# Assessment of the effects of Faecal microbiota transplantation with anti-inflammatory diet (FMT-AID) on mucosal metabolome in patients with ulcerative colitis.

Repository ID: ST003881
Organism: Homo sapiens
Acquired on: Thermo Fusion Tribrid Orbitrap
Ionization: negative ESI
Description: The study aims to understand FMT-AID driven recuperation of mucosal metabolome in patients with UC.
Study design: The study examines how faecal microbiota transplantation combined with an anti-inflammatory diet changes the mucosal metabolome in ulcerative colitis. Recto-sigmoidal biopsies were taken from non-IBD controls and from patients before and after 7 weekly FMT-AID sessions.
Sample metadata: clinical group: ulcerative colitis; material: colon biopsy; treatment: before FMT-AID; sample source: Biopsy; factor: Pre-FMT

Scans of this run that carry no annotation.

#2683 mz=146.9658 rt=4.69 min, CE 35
picco 61.9881: 100
picco 102.9318: 6

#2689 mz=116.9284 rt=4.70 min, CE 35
picco 73.0292: 11
picco 99.9255: 100
picco 116.9283: 85

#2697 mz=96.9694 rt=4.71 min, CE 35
picco 78.9588: 100
picco 79.9571: 70

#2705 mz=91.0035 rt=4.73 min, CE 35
picco 50.2397: 77
picco 50.7526: 81
picco 56.1900: 92
picco 66.5059: 87
picco 71.5789: 100
picco 72.4171: 85
picco 72.9874: 74
picco 80.8653: 75

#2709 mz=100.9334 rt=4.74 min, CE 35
picco 51.0344: 38
picco 100.9337: 100

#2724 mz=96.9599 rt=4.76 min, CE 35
picco 78.9588: 66
picco 79.9571: 47
picco 96.9598: 100

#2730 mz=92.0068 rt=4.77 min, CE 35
picco 50.0423: 90
picco 53.1852: 100
picco 58.4907: 97

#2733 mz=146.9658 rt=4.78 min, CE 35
picco 61.9881: 100
picco 102.9319: 4

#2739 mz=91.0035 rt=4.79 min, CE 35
picco 55.3406: 74
picco 55.5907: 73
picco 55.9159: 79
picco 56.1789: 85
picco 58.3096: 75
picco 60.8391: 79
picco 62.0819: 83
picco 62.8167: 100
picco 63.5346: 78
picco 73.4851: 84

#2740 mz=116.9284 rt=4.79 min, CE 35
picco 73.0292: 8
picco 99.9255: 100
picco 116.9282: 89

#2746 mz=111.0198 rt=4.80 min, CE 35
picco 54.4328: 11
picco 56.3056: 15
picco 61.1110: 12
picco 70.4193: 13
picco 70.4809: 12
picco 74.0664: 13
picco 79.9572: 15
picco 87.3990: 13
picco 111.0197: 100

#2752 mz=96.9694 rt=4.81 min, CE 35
picco 78.9588: 100
picco 79.9571: 66

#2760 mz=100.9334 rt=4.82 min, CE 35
picco 57.0344: 80
picco 83.9304: 52
picco 100.9333: 100

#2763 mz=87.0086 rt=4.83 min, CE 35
picco 87.0084: 100

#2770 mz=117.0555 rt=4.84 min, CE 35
picco 73.0292: 9
picco 99.9255: 100

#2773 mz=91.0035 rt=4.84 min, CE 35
picco 56.1869: 94
picco 58.8098: 86
picco 64.6714: 100
picco 65.2008: 84

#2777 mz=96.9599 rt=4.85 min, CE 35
picco 78.9588: 67
picco 79.9571: 47
picco 96.9599: 100

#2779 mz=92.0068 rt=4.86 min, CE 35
picco 59.7427: 78
picco 61.4103: 91
picco 61.5369: 81
picco 65.7807: 87
picco 65.8830: 90
picco 72.8468: 100

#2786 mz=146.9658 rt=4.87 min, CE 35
picco 61.9881: 100
picco 102.9319: 5

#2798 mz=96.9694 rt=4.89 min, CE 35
picco 78.9588: 100
picco 79.9571: 74

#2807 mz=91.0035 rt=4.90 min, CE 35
picco 50.1215: 84
picco 51.1940: 80
picco 51.2234: 78
picco 56.9494: 85
picco 58.0625: 80
picco 63.5884: 100
picco 67.7523: 93
picco 81.9614: 91

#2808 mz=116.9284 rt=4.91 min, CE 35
picco 73.0293: 8
picco 99.9255: 100
picco 116.9283: 88

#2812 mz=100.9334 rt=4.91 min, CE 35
picco 51.0081: 40
picco 61.8942: 41
picco 77.9348: 35
picco 78.0724: 37
picco 97.0827: 36
picco 100.9334: 100

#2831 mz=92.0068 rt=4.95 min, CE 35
picco 52.0611: 90
picco 55.8406: 100
picco 71.1348: 97
picco 77.1574: 97
picco 77.3299: 96
picco 88.9448: 84
picco 89.8170: 90

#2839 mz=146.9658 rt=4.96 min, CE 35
picco 61.9881: 100
picco 102.9318: 6

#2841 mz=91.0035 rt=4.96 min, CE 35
picco 51.9021: 100
picco 53.4044: 88
picco 63.0380: 83
picco 63.6067: 80
picco 80.3723: 84

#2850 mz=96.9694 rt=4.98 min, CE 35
picco 78.9588: 100
picco 79.9571: 67

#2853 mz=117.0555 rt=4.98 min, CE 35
picco 73.0292: 7
picco 99.9255: 100

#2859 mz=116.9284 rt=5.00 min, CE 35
picco 73.0293: 7
picco 99.9255: 100
picco 116.9283: 84

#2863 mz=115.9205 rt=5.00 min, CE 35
picco 62.0525: 6
picco 72.0451: 5
picco 97.9311: 9
picco 99.9255: 100
picco 115.9205: 78

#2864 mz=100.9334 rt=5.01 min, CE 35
picco 56.1889: 42
picco 57.0343: 73
picco 57.5600: 36
picco 83.9305: 44
picco 100.9333: 100

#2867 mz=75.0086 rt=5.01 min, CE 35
picco 72.9927: 6
picco 75.0085: 100

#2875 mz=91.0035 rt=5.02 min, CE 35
picco 57.5294: 83
picco 64.1197: 79
picco 64.6331: 75
picco 66.0427: 76
picco 67.2284: 88
picco 67.6181: 80
picco 75.7212: 100
picco 84.0813: 89

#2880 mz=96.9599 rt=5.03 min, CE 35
picco 78.9588: 64
picco 79.9571: 44
picco 96.9598: 100

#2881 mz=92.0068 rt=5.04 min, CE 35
picco 54.1002: 96
picco 54.8602: 78
picco 58.8544: 78
picco 59.8655: 84
picco 63.7882: 100
picco 71.6089: 77
picco 76.4497: 81

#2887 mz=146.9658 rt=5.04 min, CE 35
picco 61.9881: 100

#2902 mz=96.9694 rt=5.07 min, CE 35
picco 78.9588: 100
picco 79.9571: 63

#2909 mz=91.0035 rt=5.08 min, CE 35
picco 60.0358: 100
picco 72.7056: 75
picco 73.8533: 79
picco 74.1273: 76

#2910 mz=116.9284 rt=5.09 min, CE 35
picco 73.0292: 7
picco 99.9255: 100
picco 116.9282: 85

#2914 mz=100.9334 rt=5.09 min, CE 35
picco 57.0343: 51
picco 73.0590: 37
picco 74.0472: 37
picco 82.9691: 44
picco 100.9332: 100

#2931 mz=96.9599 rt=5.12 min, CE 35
picco 78.9588: 81
picco 79.9571: 42
picco 96.9598: 100

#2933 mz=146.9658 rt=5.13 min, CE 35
picco 61.9881: 100
picco 102.9317: 6

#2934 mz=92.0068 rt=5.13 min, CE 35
picco 51.0133: 88
picco 58.0469: 82
picco 73.0546: 97
picco 86.0685: 100

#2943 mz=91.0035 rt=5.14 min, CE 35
picco 51.3228: 83
picco 63.6734: 94
picco 64.1253: 93
picco 70.3737: 80
picco 85.3030: 100

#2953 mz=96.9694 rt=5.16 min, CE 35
picco 78.9588: 100
picco 79.9571: 70

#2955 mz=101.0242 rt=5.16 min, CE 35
picco 52.0737: 99
picco 101.0242: 100

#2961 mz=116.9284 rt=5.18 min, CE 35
picco 73.0292: 9
picco 99.9255: 100
picco 116.9282: 90

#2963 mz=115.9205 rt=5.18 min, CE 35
picco 77.9557: 6
picco 97.9311: 8
picco 99.9255: 100
picco 115.9204: 88

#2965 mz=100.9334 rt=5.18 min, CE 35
picco 57.0345: 70
picco 58.2022: 56
picco 58.5793: 63
picco 62.7785: 58
picco 63.3551: 68
picco 74.2786: 48
picco 78.2078: 57
picco 81.4876: 62
picco 94.6760: 52
picco 98.7343: 57
picco 100.9334: 100

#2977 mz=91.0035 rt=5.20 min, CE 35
picco 50.6377: 81
picco 51.1210: 100
picco 55.9644: 79
picco 56.4456: 81
picco 62.5771: 85
picco 65.4391: 96
picco 70.2022: 92
picco 83.0972: 84

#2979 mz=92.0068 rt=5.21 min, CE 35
picco 52.8390: 71
picco 53.6178: 75
picco 54.0422: 80
picco 54.8625: 86
picco 55.9316: 72
picco 61.1360: 74
picco 69.9447: 93
picco 76.2023: 100
picco 81.2621: 81

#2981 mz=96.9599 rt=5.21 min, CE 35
picco 78.9588: 72
picco 79.9571: 43
picco 96.9598: 100

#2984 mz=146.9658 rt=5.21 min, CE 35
picco 61.9881: 100

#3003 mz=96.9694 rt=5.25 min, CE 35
picco 78.9588: 100
picco 79.9571: 65

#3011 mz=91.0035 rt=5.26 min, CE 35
picco 61.7259: 100
picco 68.3199: 81

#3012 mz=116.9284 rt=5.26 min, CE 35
picco 71.0500: 35
picco 73.0293: 9
picco 99.9255: 100
picco 116.9283: 86

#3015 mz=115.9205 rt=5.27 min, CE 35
picco 55.9118: 7
picco 83.9304: 8
picco 97.9311: 14
picco 99.9255: 100
picco 115.9204: 90

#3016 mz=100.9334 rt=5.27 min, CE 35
picco 57.0343: 51
picco 57.9464: 34
picco 83.9306: 37
picco 98.0678: 29
picco 100.9335: 100

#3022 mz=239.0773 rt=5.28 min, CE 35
picco 54.9994: 37
picco 61.9881: 54
picco 74.9905: 33
picco 102.9566: 55
picco 116.9284: 100
picco 119.8533: 34
picco 142.9250: 40
picco 148.1513: 34
picco 154.0358: 40
picco 168.8423: 37
picco 194.9052: 85
picco 203.0919: 36
picco 203.1897: 34

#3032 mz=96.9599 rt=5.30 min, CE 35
picco 78.9588: 66
picco 79.9571: 43
picco 96.9598: 100

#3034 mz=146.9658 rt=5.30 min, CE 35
picco 61.9881: 100

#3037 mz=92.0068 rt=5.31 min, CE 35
picco 52.1206: 100
picco 62.1447: 82
picco 62.6595: 96
picco 63.8702: 95
picco 80.3371: 87

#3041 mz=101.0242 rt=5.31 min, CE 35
picco 57.0343: 88
picco 74.0380: 68
picco 83.9307: 100

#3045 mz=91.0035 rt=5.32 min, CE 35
picco 53.6204: 82
picco 63.5956: 99
picco 63.6467: 100
picco 66.5616: 93
picco 67.9553: 87

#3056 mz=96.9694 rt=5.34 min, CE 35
picco 78.9588: 100
picco 79.9571: 72

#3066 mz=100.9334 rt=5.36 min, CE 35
picco 57.0344: 43
picco 68.0357: 29
picco 83.9308: 42
picco 100.9334: 100

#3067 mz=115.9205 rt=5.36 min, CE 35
picco 72.0453: 6
picco 79.0182: 5
picco 97.9310: 12
picco 99.9255: 100
picco 115.9204: 79

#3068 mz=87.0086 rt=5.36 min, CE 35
picco 82.3846: 18
picco 87.0084: 100

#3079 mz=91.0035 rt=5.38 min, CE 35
picco 55.7137: 100
picco 55.8201: 79
picco 82.3787: 78
picco 84.5100: 76

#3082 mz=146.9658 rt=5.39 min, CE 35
picco 61.9881: 100
picco 102.9318: 4

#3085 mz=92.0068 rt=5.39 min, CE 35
picco 50.4910: 100
picco 67.7854: 92
picco 72.9397: 92
picco 75.8226: 87

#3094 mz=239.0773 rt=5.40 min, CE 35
picco 58.9366: 25
picco 114.9577: 28
picco 116.9284: 100
picco 143.8734: 32
picco 146.9857: 38
picco 149.9604: 32
picco 149.9678: 48
picco 149.9760: 46
picco 149.9844: 48
picco 149.9922: 60
picco 150.0008: 45
picco 150.0083: 39
picco 194.9061: 65
picco 203.0489: 29

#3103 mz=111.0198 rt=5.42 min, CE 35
picco 79.9571: 29
picco 81.0928: 12
picco 83.0297: 13
picco 111.0197: 100

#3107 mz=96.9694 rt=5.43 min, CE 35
picco 78.9588: 100
picco 79.9571: 70

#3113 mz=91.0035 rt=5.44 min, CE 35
picco 74.9654: 100
picco 84.6778: 90

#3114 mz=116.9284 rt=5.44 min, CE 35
picco 71.0500: 10
picco 73.0292: 9
picco 99.9255: 100
picco 116.9283: 92

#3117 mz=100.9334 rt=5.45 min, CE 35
picco 57.0343: 68
picco 63.0665: 52
picco 83.9308: 71
picco 100.9333: 100

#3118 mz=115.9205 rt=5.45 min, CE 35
picco 72.0451: 5
picco 74.0246: 6
picco 97.9312: 9
picco 99.9255: 100
picco 115.9205: 73

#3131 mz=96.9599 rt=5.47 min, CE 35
picco 78.9588: 66
picco 79.9571: 45
picco 96.9598: 100

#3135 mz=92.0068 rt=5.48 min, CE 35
picco 52.4268: 96
picco 59.7464: 83
picco 68.3530: 84
picco 87.3910: 94
picco 88.2138: 100

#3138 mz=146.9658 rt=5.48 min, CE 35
picco 61.9881: 100

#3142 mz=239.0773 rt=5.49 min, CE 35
picco 56.9017: 35
picco 59.9064: 39
picco 102.9564: 48
picco 116.9282: 100
picco 146.9855: 48
picco 152.9322: 41
picco 194.9058: 87

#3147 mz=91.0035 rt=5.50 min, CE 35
picco 52.2779: 81
picco 54.6797: 97
picco 56.5739: 100
picco 58.6753: 82
picco 59.5293: 90
picco 73.0523: 89
picco 79.0111: 87

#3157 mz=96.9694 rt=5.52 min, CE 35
picco 78.9588: 100
picco 79.9571: 63

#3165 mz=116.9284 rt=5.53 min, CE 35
picco 73.0292: 7
picco 99.9255: 100
picco 116.9282: 86

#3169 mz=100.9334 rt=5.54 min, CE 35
picco 55.8983: 38
picco 77.0336: 35
picco 83.9307: 75
picco 88.0104: 40
picco 100.9334: 100

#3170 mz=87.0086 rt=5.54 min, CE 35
picco 87.0085: 100

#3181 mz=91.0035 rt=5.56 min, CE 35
picco 51.2924: 92
picco 54.0627: 100
picco 55.6170: 86
picco 58.7420: 89
picco 62.6069: 87
picco 64.3723: 88
picco 77.6550: 90

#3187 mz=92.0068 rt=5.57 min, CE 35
picco 56.2177: 95
picco 59.2615: 88
picco 59.8132: 87
picco 64.9478: 81
picco 69.0848: 100
picco 70.4412: 86
picco 78.2688: 97
picco 80.0372: 98
picco 81.5324: 81
picco 88.7331: 82

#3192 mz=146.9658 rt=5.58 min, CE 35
picco 61.9881: 100

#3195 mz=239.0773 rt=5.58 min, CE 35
picco 102.9567: 68
picco 116.9284: 54
picco 146.9858: 67
picco 175.8301: 37
picco 189.9566: 40
picco 194.9059: 100
